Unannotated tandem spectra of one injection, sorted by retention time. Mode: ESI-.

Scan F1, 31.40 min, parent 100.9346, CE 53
77.8565,100.0% 51.1354,86.9% 73.0820,86.8% 52.4902,78.3% 52.6649,77.9%

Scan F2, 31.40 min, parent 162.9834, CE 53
91.9756,100.0% 96.0184,87.6% 80.9396,83.8% 106.0568,82.6% 64.9432,76.6% 77.0839,76.6% 94.9537,76.6% 64.0686,71.0%

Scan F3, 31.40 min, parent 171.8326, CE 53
136.8643,100.0% 92.2537,78.1% 128.4386,75.9% 73.5427,61.9% 90.7026,60.2% 54.4184,53.9%

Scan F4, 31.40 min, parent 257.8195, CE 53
157.4837,100.0% 93.2992,98.9% 111.8773,96.8% 87.9194,95.8% 77.5715,91.7% 55.6691,90.7% 55.3282,78.8% 50.9740,77.5% 53.2128,70.5%

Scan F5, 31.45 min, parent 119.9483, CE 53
61.9883,100.0% 85.3734,5.2% 97.3152,5.0% 83.7100,4.7% 58.7309,4.6% 76.3705,4.6% 95.4035,4.6% 64.3170,4.4% 59.2545,4.4% 78.4219,4.4% 59.8346,4.2%

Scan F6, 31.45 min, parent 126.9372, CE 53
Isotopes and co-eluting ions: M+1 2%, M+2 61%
82.9465,100.0% 64.2335,78.6% 84.1414,77.6% 95.8836,74.2% 105.3685,73.1% 51.6822,73.0% 56.1621,64.9% 62.7711,62.8% 54.8163,58.5%

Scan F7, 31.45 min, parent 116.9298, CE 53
116.9301,100.0% 99.9268,87.8% 73.0299,39.5% 66.0763,21.3%

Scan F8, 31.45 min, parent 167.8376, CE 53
132.8690,100.0% 91.6428,23.0% 88.9745,21.5% 150.5307,21.3% 51.5918,20.6% 84.4965,18.8%

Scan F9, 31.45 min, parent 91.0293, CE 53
88.4940,100.0% 59.3841,99.4% 67.6746,97.8%

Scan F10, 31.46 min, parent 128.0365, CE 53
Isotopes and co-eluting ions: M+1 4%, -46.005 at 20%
51.3217,100.0% 82.0628,98.8% 81.3348,95.6% 50.8606,89.7% 88.3299,86.3% 69.1959,81.3%

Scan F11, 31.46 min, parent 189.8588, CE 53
61.9882,100.0% 151.0223,89.5% 86.7799,84.2% 104.6987,84.0% 93.1852,83.4% 90.9174,82.5% 99.5604,80.1% 90.2083,79.6% 52.5105,70.2%

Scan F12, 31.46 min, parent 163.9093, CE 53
66.0097,100.0% 82.4295,43.6% 90.1108,42.6% 159.5812,39.5% 84.3678,34.4%

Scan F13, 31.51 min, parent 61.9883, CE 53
61.9883,100.0%

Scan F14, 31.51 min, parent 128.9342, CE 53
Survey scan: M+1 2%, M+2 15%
84.9437,100.0% 89.3065,55.5% 62.2689,53.1% 120.3472,51.8% 125.8751,50.7% 95.0486,49.6% 51.5294,44.0%

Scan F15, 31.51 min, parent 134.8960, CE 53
134.8962,100.0% 78.7850,40.5% 99.9267,33.2% 90.5397,29.0% 101.6429,28.8%

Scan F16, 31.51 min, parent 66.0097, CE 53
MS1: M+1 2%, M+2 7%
66.0098,100.0% 60.2594,4.8% 63.0494,4.6% 63.7546,4.1%

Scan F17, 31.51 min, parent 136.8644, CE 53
136.8642,100.0% 100.2685,31.8% 105.2581,30.9% 102.1718,27.2% 120.1863,27.0% 88.5162,26.7% 121.7620,26.6% 55.8312,26.0% 70.6215,25.5% 78.9128,25.0% 53.5755,22.4% 50.8439,22.1%

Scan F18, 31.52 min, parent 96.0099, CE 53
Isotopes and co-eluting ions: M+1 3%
68.0141,100.0% 84.6702,51.2% 64.6873,49.2% 64.7872,48.0% 52.7461,44.3% 72.8797,43.6% 51.8579,40.9%

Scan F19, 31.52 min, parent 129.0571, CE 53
115.9936,100.0% 55.8938,83.4% 50.9664,83.3% 56.0312,81.6%

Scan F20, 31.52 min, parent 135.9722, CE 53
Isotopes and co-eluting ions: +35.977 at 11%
121.5405,100.0% 113.4568,92.0% 79.3732,90.4% 58.6915,84.1%

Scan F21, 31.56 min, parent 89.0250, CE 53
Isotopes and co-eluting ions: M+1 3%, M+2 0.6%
89.0251,100.0% 87.0094,2.3% 71.0138,2.3%

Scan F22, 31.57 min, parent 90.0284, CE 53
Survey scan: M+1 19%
90.0284,100.0% 88.0009,18.8%

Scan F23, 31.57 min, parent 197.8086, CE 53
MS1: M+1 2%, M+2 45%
162.8404,100.0% 160.8435,48.7% 192.8616,34.3% 124.1840,33.7% 93.2586,31.9% 185.5965,31.7% 155.7577,31.4% 95.4788,29.9% 93.1346,28.7% 122.5524,27.9% 53.5887,27.4% 80.3517,27.1% 61.4553,26.4% 65.1484,25.7%

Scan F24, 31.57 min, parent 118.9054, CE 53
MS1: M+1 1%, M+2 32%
97.9229,100.0% 52.0401,98.9% 84.1930,92.1% 50.5931,91.5%

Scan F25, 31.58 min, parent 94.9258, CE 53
70.8014,100.0% 79.1596,93.5% 66.9492,82.6% 67.8113,81.8% 89.4137,79.7% 65.4289,79.3% 76.5677,74.8%

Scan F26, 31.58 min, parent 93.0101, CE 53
93.0100,100.0% 65.0145,91.2% 77.4866,55.8% 78.7828,48.1% 76.6912,47.8% 59.2236,47.0% 67.6068,46.9% 87.5515,46.9% 52.5899,46.6% 61.1327,46.1% 54.3374,43.3%

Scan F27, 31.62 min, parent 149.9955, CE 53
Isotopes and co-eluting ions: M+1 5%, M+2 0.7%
89.0897,100.0% 95.4727,95.3% 104.6286,94.2% 118.4530,93.2% 74.3887,84.4% 78.0047,81.6% 55.8499,73.0% 58.8683,69.2%

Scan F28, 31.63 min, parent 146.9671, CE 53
61.9882,100.0% 67.5793,2.6% 118.4812,2.3% 68.2790,2.1% 58.1161,2.1%

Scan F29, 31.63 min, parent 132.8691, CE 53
132.8692,100.0% 98.5622,11.6% 92.5393,11.1% 56.0174,9.9% 75.2794,9.4% 53.3420,9.2%

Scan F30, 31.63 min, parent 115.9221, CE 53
97.7890,100.0% 75.2013,94.6% 75.3599,79.7% 101.3800,77.3% 81.0547,72.5% 58.3880,69.5% 51.9199,63.1% 50.6505,62.0% 51.3506,56.9%

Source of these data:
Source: Rattus norvegicus
MS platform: Thermo Q Exactive Orbitrap
Time: 3 weeks treatment
Treatment: vehicle (saline)
Health: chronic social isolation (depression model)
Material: serum
Sample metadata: group: Chronic social isolation; chromatography: HILIC; SeQuant ZIC-HILIC (150 x 2.1mm,5um)
Study: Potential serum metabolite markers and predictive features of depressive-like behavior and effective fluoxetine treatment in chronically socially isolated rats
